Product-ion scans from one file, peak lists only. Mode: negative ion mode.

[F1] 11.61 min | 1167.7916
(118.993,7); (152.996,100); (255.233,31); (278.330,8); (283.265,10); (330.834,8); (390.862,8); (409.231,10); (435.250,10); (437.267,11); (494.414,9); (498.552,9); (1167.786,15)

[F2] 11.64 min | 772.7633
(87.863,10); (88.873,8); (96.970,54); (107.101,9); (109.092,9); (154.972,8); (160.932,8); (161.954,9); (176.936,15); (194.947,19); (266.193,9); (402.813,13); (424.796,19); (442.806,100); (460.818,47); (478.827,51); (540.776,14); (576.807,14)

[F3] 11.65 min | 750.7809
(55.900,5); (59.977,6); (73.047,6); (78.959,8); (96.970,27); (176.935,15); (194.946,38); (216.929,15); (318.875,10); (336.889,11); (402.813,14); (420.827,66); (438.836,49); (456.846,100); (566.067,7); (634.679,7)

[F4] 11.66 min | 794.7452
(59.998,17); (74.999,18); (96.970,28); (105.058,20); (140.857,18); (156.119,23); (204.925,19); (245.284,23); (367.954,27); (464.790,33); (526.746,100); (544.753,93); (548.207,24); (562.770,30); (598.786,37); (757.865,25)

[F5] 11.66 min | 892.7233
(96.969,34); (281.089,23); (464.790,28); (544.754,49); (562.763,48); (598.787,100)

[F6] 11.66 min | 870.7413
(87.023,19); (96.970,81); (147.092,22); (176.936,39); (194.947,41); (442.808,100); (460.817,41); (466.379,23); (478.828,44); (527.534,31); (576.808,84); (850.874,28)

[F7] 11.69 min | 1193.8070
(135.175,6); (152.996,100); (266.752,6); (281.249,29); (283.265,36); (419.258,7); (435.251,30); (437.267,8); (501.437,7); (701.512,25); (722.944,6); (1106.921,7)

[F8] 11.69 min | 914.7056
(68.995,20); (90.062,22); (96.970,51); (105.022,24); (164.876,22); (171.988,26); (176.934,41); (290.774,29); (541.471,26); (548.723,29); (566.737,100); (602.757,48); (620.774,27); (633.760,28); (660.208,28)

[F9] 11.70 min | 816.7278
(96.969,100); (111.041,43); (151.030,46); (202.896,50); (435.967,47); (566.740,63); (713.863,55)

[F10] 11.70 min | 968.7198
(78.897,18); (96.969,30); (104.048,19); (116.981,15); (194.947,29); (221.855,20); (255.293,18); (306.253,16); (318.667,18); (460.816,36); (478.829,26); (482.344,21); (576.806,100)

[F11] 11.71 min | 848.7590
(73.947,15); (96.970,32); (176.937,28); (194.947,73); (216.928,22); (438.835,31); (456.846,100); (462.561,20); (537.315,20); (724.316,20)

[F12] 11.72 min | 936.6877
(96.970,93); (368.788,91); (588.712,86); (704.714,99); (860.245,88); (870.984,100)

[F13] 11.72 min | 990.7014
(84.298,21); (89.627,19); (104.412,20); (122.556,24); (136.409,22); (159.740,21); (167.676,24); (539.838,27); (544.761,39); (598.786,100)

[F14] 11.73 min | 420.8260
(80.965,100); (217.266,19); (304.878,27); (307.224,24)

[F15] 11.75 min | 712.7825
(51.906,11); (81.908,13); (96.970,100); (176.936,61); (194.946,79); (216.928,24); (223.036,15); (249.935,16); (251.854,16); (331.680,15); (549.928,17)

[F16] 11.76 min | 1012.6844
(96.970,82); (98.010,61); (194.946,81); (240.226,71); (386.056,72); (477.162,86); (527.105,78); (552.204,72); (639.331,100); (679.674,92)

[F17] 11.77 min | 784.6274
(79.981,7); (96.970,9); (194.946,8); (279.820,6); (281.249,100)

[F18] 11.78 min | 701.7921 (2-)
(96.970,100); (119.576,11); (139.166,11); (172.734,11); (175.830,14); (176.936,63); (194.947,78); (216.929,16); (569.387,16); (587.439,13); (602.749,13); (619.534,14); (620.774,47); (697.413,17); (718.745,69); (816.724,43); (1192.996,14)

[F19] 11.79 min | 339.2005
(96.969,5); (104.092,3); (151.949,2); (162.794,3); (302.871,4); (339.200,100)

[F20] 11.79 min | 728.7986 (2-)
(114.680,11); (156.179,10); (194.909,11); (194.947,66); (318.716,11); (318.877,48); (336.889,100); (434.863,56); (576.806,25); (811.919,13); (1103.505,12)

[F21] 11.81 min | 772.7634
(78.959,9); (96.970,50); (176.936,15); (194.947,11); (218.965,8); (219.847,7); (424.797,49); (442.806,100); (460.820,69); (478.826,53); (522.774,15); (540.784,19); (576.807,18)

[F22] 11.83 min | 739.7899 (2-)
(106.672,17); (114.374,19); (126.830,16); (146.211,14); (176.936,76); (194.792,16); (194.947,100); (389.861,16); (536.170,17); (555.525,16); (580.775,36); (598.790,63); (608.263,18); (628.633,20); (696.768,95); (1157.996,21); (1463.542,20); (1466.224,21)

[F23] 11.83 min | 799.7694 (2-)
(130.882,11); (139.708,11); (147.505,10); (153.942,12); (176.936,28); (178.565,13); (181.617,12); (194.947,100); (308.646,16); (373.146,19); (373.195,17); (436.882,22); (620.780,22); (718.749,74); (754.553,20); (816.736,71); (1156.571,24)

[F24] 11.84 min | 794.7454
(78.959,28); (96.970,100); (98.995,21); (176.936,36); (216.929,28); (312.132,24); (321.996,20); (464.788,40); (482.794,22); (520.873,27); (526.746,45); (538.412,23); (544.754,44); (552.625,24); (562.766,32); (580.779,31); (598.788,34)

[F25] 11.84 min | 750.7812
(61.004,4); (96.970,43); (166.071,6); (176.936,13); (194.948,38); (198.918,11); (216.928,13); (289.039,7); (318.877,26); (336.886,12); (402.814,25); (413.122,6); (420.827,72); (438.836,43); (456.847,100); (536.157,6)

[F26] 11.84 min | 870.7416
(62.019,17); (70.899,17); (78.899,16); (96.969,47); (176.935,25); (191.099,18); (194.948,21); (442.808,67); (460.820,100); (478.829,75); (576.806,40); (581.610,23)

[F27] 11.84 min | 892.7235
(76.913,42); (96.970,86); (216.927,55); (331.765,44); (544.756,99); (558.246,58); (598.788,100)

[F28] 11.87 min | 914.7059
(80.077,40); (96.970,100); (194.948,51); (256.183,51); (545.413,51); (548.548,53); (566.734,98)

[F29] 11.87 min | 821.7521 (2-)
(118.742,11); (122.737,10); (176.936,40); (194.946,100); (216.929,24); (228.857,17); (347.912,16); (473.151,20); (492.539,21); (604.567,26); (824.657,23); (860.690,30); (958.665,73); (1283.099,33); (1301.118,24)

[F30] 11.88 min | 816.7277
(73.074,43); (96.969,100); (158.908,49); (179.837,53); (238.834,46); (265.980,54); (279.302,44); (566.734,68); (638.263,53)

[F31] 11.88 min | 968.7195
(89.880,18); (96.970,91); (120.997,21); (123.934,22); (176.936,29); (194.947,43); (201.011,20); (430.323,25); (442.806,36); (526.295,27); (526.653,25); (541.078,23); (576.809,100); (609.455,27); (870.070,30)

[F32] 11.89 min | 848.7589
(96.102,14); (96.969,24); (99.087,15); (176.936,20); (194.947,72); (333.107,20); (369.953,28); (438.832,28); (440.998,21); (456.846,100); (531.430,27); (536.346,18); (633.101,20); (772.815,19); (839.396,20)

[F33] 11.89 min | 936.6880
(96.970,100); (117.118,57); (194.946,71); (227.808,58); (410.327,57); (686.698,76)

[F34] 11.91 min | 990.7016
(96.969,42); (105.060,20); (120.151,23); (145.158,24); (194.947,35); (288.075,29); (576.586,24); (598.789,100); (813.333,29)

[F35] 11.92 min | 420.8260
(80.965,100); (143.939,19); (270.176,21); (277.824,20)

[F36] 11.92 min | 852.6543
(96.969,7); (119.002,7); (179.013,6); (305.249,100); (325.675,7); (367.357,57); (597.327,7); (852.660,9)

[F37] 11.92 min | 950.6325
(85.910,5); (95.912,6); (102.933,6); (105.060,5); (114.022,6); (179.975,6); (225.129,6); (293.813,6); (299.882,6); (305.249,100); (367.358,33); (446.140,7); (451.289,6); (555.732,7); (852.655,27); (881.620,7)

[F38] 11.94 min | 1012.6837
(72.947,52); (96.970,100); (306.231,78); (489.344,94); (535.243,68); (591.921,68); (718.753,96); (963.891,78); (964.573,69)

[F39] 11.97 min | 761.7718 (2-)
(169.130,15); (176.937,77); (194.947,100); (207.189,13); (216.928,15); (254.115,15); (686.703,54); (722.717,27); (740.729,59); (838.706,55); (858.513,18); (936.683,19)

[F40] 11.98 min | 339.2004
(89.876,3); (98.974,3); (200.922,3); (302.872,3); (339.200,100)

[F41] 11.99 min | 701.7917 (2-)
(96.970,100); (105.247,11); (136.521,11); (176.936,68); (184.513,9); (194.947,99); (201.423,11); (216.929,16); (239.103,10); (412.240,10); (492.437,10); (562.770,16); (592.334,12); (598.782,11); (602.757,18); (620.764,19); (629.644,12); (646.709,13); (718.748,76); (816.724,23); (888.245,13)

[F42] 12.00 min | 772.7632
(57.971,8); (78.959,10); (96.970,49); (138.919,8); (142.016,8); (176.936,16); (194.242,10); (194.947,16); (249.892,8); (424.797,43); (442.809,100); (460.818,70); (478.827,74); (518.358,10); (522.775,11); (540.782,14); (576.809,14); (645.991,8); (659.631,10)

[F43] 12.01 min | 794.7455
(89.980,18); (96.970,92); (183.797,21); (310.132,19); (318.297,21); (430.405,20); (441.948,20); (446.353,22); (464.788,36); (526.746,40); (539.860,23); (541.418,22); (544.756,100); (562.765,36); (580.779,39); (633.422,23)

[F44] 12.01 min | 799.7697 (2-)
(110.418,8); (115.403,8); (157.692,10); (176.936,27); (180.348,12); (194.946,100); (282.030,14); (346.642,13); (368.206,11); (620.766,24); (718.745,69); (816.728,70); (1031.279,17); (1299.687,17); (1402.449,18)

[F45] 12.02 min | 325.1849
(183.012,2); (325.185,100)

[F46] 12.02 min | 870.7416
(96.970,100); (176.936,30); (194.947,36); (266.721,20); (268.297,20); (396.158,23); (442.807,37); (460.822,73); (478.827,51); (576.808,46); (674.202,21); (808.385,26)

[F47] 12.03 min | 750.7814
(78.958,7); (96.970,41); (176.936,21); (194.946,32); (198.919,5); (216.929,10); (228.081,5); (300.964,5); (305.968,6); (318.877,8); (323.394,6); (336.885,6); (345.317,5); (402.816,12); (420.827,58); (438.839,37); (456.847,100); (527.075,5); (534.900,6); (546.455,6); (612.070,6)

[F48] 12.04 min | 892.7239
(78.959,24); (96.970,41); (126.986,20); (174.908,23); (176.937,36); (226.109,26); (353.737,31); (526.750,34); (544.754,53); (562.768,36); (580.777,94); (598.787,100); (761.829,24); (876.980,30)

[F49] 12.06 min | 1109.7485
(171.108,4); (194.946,7); (255.234,21); (281.249,100); (1011.770,39)

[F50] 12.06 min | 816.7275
(69.096,49); (78.959,60); (96.970,77); (153.050,60); (178.055,53); (224.270,58); (285.815,65); (566.733,100); (713.772,75)

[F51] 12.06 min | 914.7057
(84.992,43); (96.970,100); (148.982,45); (216.931,52); (226.029,56); (411.055,55); (505.118,53); (584.867,49); (602.758,73)

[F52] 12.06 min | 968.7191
(96.970,75); (176.936,24); (194.947,23); (199.888,20); (460.822,23); (478.828,26); (576.805,100); (634.753,22); (842.547,21)

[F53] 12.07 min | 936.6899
(67.045,4); (78.017,4); (78.959,38); (96.970,100); (176.937,5); (307.723,4); (328.867,5); (541.329,6); (650.685,7)

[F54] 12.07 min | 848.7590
(69.008,10); (75.017,10); (76.892,10); (96.970,19); (136.023,12); (176.936,24); (194.947,53); (420.826,17); (438.836,28); (456.847,100); (460.813,12); (492.752,13)

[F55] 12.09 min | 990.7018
(74.068,23); (78.959,33); (96.970,100); (194.946,33); (219.201,29); (283.124,30); (436.502,31); (512.279,29); (540.040,32); (580.776,43); (598.786,58); (625.522,33); (696.760,35); (697.562,27); (807.877,32)

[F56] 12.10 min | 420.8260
(50.798,12); (58.404,12); (76.639,16); (80.965,100); (82.170,12); (84.572,14); (91.317,28); (125.806,15); (148.091,16); (259.539,18)

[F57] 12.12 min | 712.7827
(50.009,8); (96.970,100); (146.135,10); (176.937,42); (194.947,48); (253.253,12); (300.005,10); (574.418,13); (607.250,12)

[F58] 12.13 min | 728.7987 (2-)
(131.973,11); (162.768,8); (176.937,16); (179.896,10); (194.947,22); (208.680,9); (227.822,9); (318.876,18); (336.888,100); (384.310,11); (434.863,53); (456.850,12); (542.788,11); (575.771,12); (654.608,12); (1306.880,15)

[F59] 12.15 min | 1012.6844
(85.944,11); (96.970,16); (151.133,14); (194.945,14); (255.234,16); (281.249,100); (282.252,24); (437.230,15); (476.902,16); (601.770,16); (620.775,17); (718.091,17); (718.744,15); (722.452,19); (777.194,16); (893.329,14)

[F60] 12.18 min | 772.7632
(88.867,9); (96.970,56); (176.936,10); (194.946,18); (216.930,9); (310.209,9); (424.797,17); (442.808,100); (460.816,77); (478.829,78); (522.774,18); (558.795,13); (576.802,14); (607.752,9)

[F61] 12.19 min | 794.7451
(96.970,100); (146.818,22); (176.937,28); (216.928,25); (269.113,22); (309.704,23); (464.788,41); (472.494,28); (526.746,44); (544.757,100); (562.767,45); (580.779,32); (761.929,25)

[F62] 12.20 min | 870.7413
(61.999,16); (96.970,86); (107.083,17); (176.937,23); (194.946,35); (198.917,21); (211.875,21); (241.772,22); (387.902,17); (442.808,86); (457.758,21); (460.817,100); (478.829,82); (522.773,28); (524.858,22); (558.798,25); (576.808,100); (673.927,24)

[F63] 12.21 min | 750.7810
(78.958,5); (93.115,6); (96.970,36); (176.936,20); (185.923,5); (194.947,36); (198.917,6); (216.928,36); (277.038,6); (318.876,20); (336.888,9); (340.857,6); (402.812,12); (420.826,54); (438.834,43); (456.846,100); (547.864,5); (701.460,6)

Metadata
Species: Homo sapiens
MS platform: Thermo Q Exactive Orbitrap
Extract: butanol-methanol (1:1)
Material: LNCaP AI cells
Method: negative polarity, reversed-phase C18
Strain: LNCaP AI
This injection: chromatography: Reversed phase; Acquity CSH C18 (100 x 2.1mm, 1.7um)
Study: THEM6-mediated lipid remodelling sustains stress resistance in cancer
